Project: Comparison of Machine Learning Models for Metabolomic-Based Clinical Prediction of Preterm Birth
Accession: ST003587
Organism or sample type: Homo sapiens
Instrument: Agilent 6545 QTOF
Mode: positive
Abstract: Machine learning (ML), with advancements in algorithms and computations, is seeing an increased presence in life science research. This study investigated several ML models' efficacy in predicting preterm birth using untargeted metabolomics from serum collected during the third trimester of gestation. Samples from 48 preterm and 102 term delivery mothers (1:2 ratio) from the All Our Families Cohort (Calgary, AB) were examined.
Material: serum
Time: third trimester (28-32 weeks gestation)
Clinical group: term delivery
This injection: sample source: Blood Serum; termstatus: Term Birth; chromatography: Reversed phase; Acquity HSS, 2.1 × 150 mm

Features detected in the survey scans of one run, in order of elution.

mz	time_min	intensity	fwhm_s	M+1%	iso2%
386.203	4.00	1.4e3	15	-	-
188.069	4.00	9.0e2	6	-	-
265.104	4.00	1.5e3	8	-	-
151.073	4.00	1.5e3	4	-	-
182.996	4.00	1.2e3	3	-	-
127.038	4.00	9.4e2	5	-	-
112.515	4.01	1.1e3	3	-	-
154.049	4.01	8.0e2	3	-	-
559.308	4.02	2.1e3	15	-	-
167.031	4.02	1.1e3	3	-	-
198.110	4.02	1.0e3	8	-	-
290.159	4.02	4.0e3	3	-	-
363.161	4.02	2.9e3	3	15	-
305.147	4.02	1.3e3	3	-	-
255.120	4.03	3.2e3	11	-	-
728.381	4.03	1.5e3	5	46	-
158.117	4.03	9.3e2	8	-	-
253.104	4.03	3.3e3	4	13	-
700.387	4.04	2.7e3	11	33	-
147.030	4.04	1.2e3	38	-	-
667.376	4.04	1.2e3	8	-	-
251.088	4.05	1.8e3	4	-	-
183.034	4.05	7.1e2	3	-	-
174.112	4.06	2.4e3	4	-	-
189.050	4.06	1.7e3	3	-	-
218.076	4.06	1.1e3	3	-	-
213.073	4.07	5.1e3	3	10	-
524.282	4.07	1.7e3	7	33	-
97.065	4.07	1.6e3	9	-	-
155.106	4.07	1.6e3	4	-	-
165.048	4.08	1.9e3	4	-	-
293.185	4.08	2.1e3	3	18	-
100.075	4.09	1.7e3	10	-	-
211.057	4.09	2.1e3	4	-	-
366.237	4.10	3.1e3	3	-	-
542.300	4.10	1.5e3	20	-	-
95.085	4.10	1.5e3	12	-	-
128.107	4.10	1.5e3	4	-	-
235.069	4.10	1.4e3	5	-	-
275.079	4.10	1.4e3	5	-	-
219.099	4.10	1.2e3	3	-	-
115.041	4.10	1.1e3	5	-	-
297.129	4.10	9.8e2	9	-	-
616.368	4.10	9.2e2	13	38	-
414.198	4.10	9.2e2	4	-	-
185.078	4.11	4.5e3	6	-	-
640.359	4.11	1.8e3	11	23	-
441.245	4.11	1.5e3	6	-	-
127.039	4.11	1.4e3	3	-	-
113.023	4.11	1.2e3	3	-	-
289.124	4.12	3.7e3	3	13	-
594.324	4.12	2.0e3	14	-	-
227.125	4.12	1.8e3	7	16	-
255.083	4.12	1.2e3	6	-	-
612.334	4.12	8.9e2	19	-	-
167.031	4.12	8.8e2	3	-	-
541.298	4.13	5.4e3	18	-	-
177.050	4.13	9.6e2	4	-	-
289.152	4.13	9.3e2	21	-	-
126.059	4.13	9.3e2	4	-	-
127.056	4.13	3.5e3	3	-	-
260.166	4.13	1.9e3	3	13	-
243.138	4.13	1.3e3	3	-	-
121.101	4.13	1.3e3	4	-	-
286.106	4.13	8.9e2	4	-	-
207.098	4.13	7.2e2	3	-	-
161.560	4.14	1.9e3	4	21	-
243.083	4.14	1.3e3	3	-	-
186.068	4.14	1.2e3	3	-	-
202.083	4.14	1.2e3	4	-	-
116.106	4.14	7.7e2	3	-	-
203.138	4.15	1.5e3	3	-	-
61.007	4.15	1.1e3	41	-	-
95.049	4.15	1.0e3	3	-	-
163.073	4.15	6.0e3	3	9	-
344.193	4.15	4.2e3	8	18	-
141.091	4.15	1.9e3	4	-	-
209.127	4.15	9.4e2	4	-	-
509.271	4.15	8.9e2	19	-	-
251.124	4.16	2.1e3	4	15	-
201.110	4.16	1.2e3	4	-	-
263.138	4.16	7.8e2	4	-	-
189.050	4.17	3.3e3	3	-	-
245.185	4.17	1.2e3	3	-	-
99.080	4.17	1.0e3	4	-	-
205.084	4.17	1.0e3	5	-	-
103.528	4.17	7.3e2	4	-	-
221.128	4.18	2.8e3	3	17	-
183.033	4.18	1.6e3	3	-	-
112.533	4.18	1.0e3	3	-	-
753.448	4.18	1.0e3	2	36	-
173.080	4.18	7.5e2	4	-	-
127.074	4.18	1.6e3	7	-	-
253.153	4.18	1.4e3	4	-	-
207.107	4.19	4.5e3	3	-	-
257.099	4.19	4.0e3	3	11	-
125.059	4.19	9.5e2	5	-	-
237.073	4.19	7.5e2	10	-	-
152.036	4.19	7.1e2	4	-	-
202.047	4.19	4.9e3	3	11	-
539.268	4.19	3.4e3	3	56	-
811.455	4.19	2.8e3	12	-	-
224.029	4.19	2.7e3	3	-	-
114.128	4.19	9.4e2	3	-	-
333.147	4.20	3.2e3	4	16	-
165.052	4.20	2.3e3	3	-	-
160.133	4.20	2.1e3	3	-	-
839.450	4.20	1.1e3	10	37	-
626.350	4.20	3.4e3	18	30	-
263.051	4.20	2.9e3	3	13	-
155.012	4.20	1.6e3	3	-	-
218.012	4.20	1.1e3	4	-	-
77.038	4.20	9.0e2	4	-	-
113.986	4.20	7.5e2	3	-	-
345.178	4.21	9.2e2	6	-	-
193.143	4.21	2.7e3	6	-	-
227.149	4.21	1.1e3	3	-	-
191.029	4.21	9.2e2	9	-	-
812.458	4.22	1.3e3	12	-	-
242.083	4.22	7.1e2	7	-	-
407.187	4.23	1.6e3	3	-	-
139.006	4.23	1.2e3	4	-	-
294.085	4.23	1.0e3	6	-	-
222.148	4.23	7.4e2	4	-	-
301.095	4.23	3.2e3	3	13	-
128.049	4.23	1.6e3	3	-	-
778.445	4.23	8.0e2	12	-	-
221.116	4.23	7.1e2	3	-	-
148.562	4.24	4.2e3	3	-	-
455.260	4.24	2.5e3	2	-	-
453.244	4.24	1.4e3	2	25	-
362.240	4.24	8.0e2	3	-	-
402.234	4.24	5.4e3	4	16	-
614.780	4.24	4.6e3	3	55	-
415.511	4.24	4.2e3	3	63	-
235.094	4.24	3.8e3	7	12	-
402.862	4.24	2.0e3	4	67	-
622.762	4.24	1.7e3	3	63	-
625.771	4.24	1.3e3	3	66	-
610.319	4.24	7.6e2	7	-	-
166.085	4.24	7.4e2	5	-	-
217.097	4.25	2.6e3	4	15	-
311.885	4.25	2.0e3	4	36	-
353.490	4.25	1.5e3	4	52	-
312.137	4.25	1.4e3	4	-	-
287.143	4.25	1.2e3	6	-	-
129.091	4.25	1.7e3	4	-	-
521.748	4.25	1.2e3	3	48	-
364.221	4.25	9.3e2	14	-	-
670.376	4.26	2.4e3	14	-	-
705.392	4.26	1.7e3	12	40	-
235.068	4.26	8.5e2	4	-	-
463.529	4.26	2.6e3	3	70	-
253.140	4.26	2.1e3	3	15	-
751.427	4.26	2.0e3	11	-	-
450.880	4.26	1.9e3	3	68	-
653.368	4.26	1.7e3	18	-	-
347.898	4.26	1.6e3	3	-	-
361.151	4.26	1.5e3	4	-	-
207.062	4.27	2.7e3	20	-	-
686.806	4.27	2.2e3	3	67	-
635.350	4.27	1.7e3	7	55	-
348.149	4.27	1.2e3	3	-	-
434.518	4.27	1.2e3	3	-	-
950.517	4.27	1.1e3	11	-	-
694.789	4.27	7.5e2	4	68	-
643.291	4.27	1.1e3	3	73	-
175.073	4.27	1.0e3	4	-	-
671.379	4.27	8.2e2	25	-	-
769.434	4.27	7.0e2	12	-	-
652.366	4.28	5.5e3	16	-	-
723.402	4.28	9.8e2	13	-	-
269.098	4.28	8.7e2	11	-	-
326.141	4.28	7.8e2	4	-	-
179.154	4.29	1.1e3	4	-	-
434.852	4.29	9.9e2	3	-	-
109.064	4.29	8.3e2	6	-	-
177.052	4.29	1.9e3	4	-	-
205.083	4.29	1.7e3	3	-	-
208.094	4.29	1.6e3	3	-	-
768.847	4.29	1.3e3	4	91	-
162.128	4.29	1.2e3	4	-	-
319.169	4.29	8.4e2	4	-	-
165.091	4.29	7.4e2	4	-	-
187.096	4.30	8.8e2	3	-	-
206.079	4.30	8.7e2	4	-	-
169.086	4.30	3.5e3	5	-	-
273.130	4.30	2.0e3	3	15	-
215.022	4.30	7.3e2	6	-	-
712.387	4.30	7.3e2	10	-	-
135.080	4.31	1.4e3	3	-	-
243.119	4.31	1.2e3	4	-	-
127.041	4.31	8.9e2	3	-	-
194.115	4.31	8.7e2	4	-	-
231.059	4.31	8.4e2	6	-	-
389.153	4.31	7.2e2	2	-	-
170.094	4.31	7.0e2	5	-	-
363.197	4.31	4.8e3	3	13	-
234.109	4.31	2.6e3	3	-	-
552.314	4.31	1.6e3	6	-	-
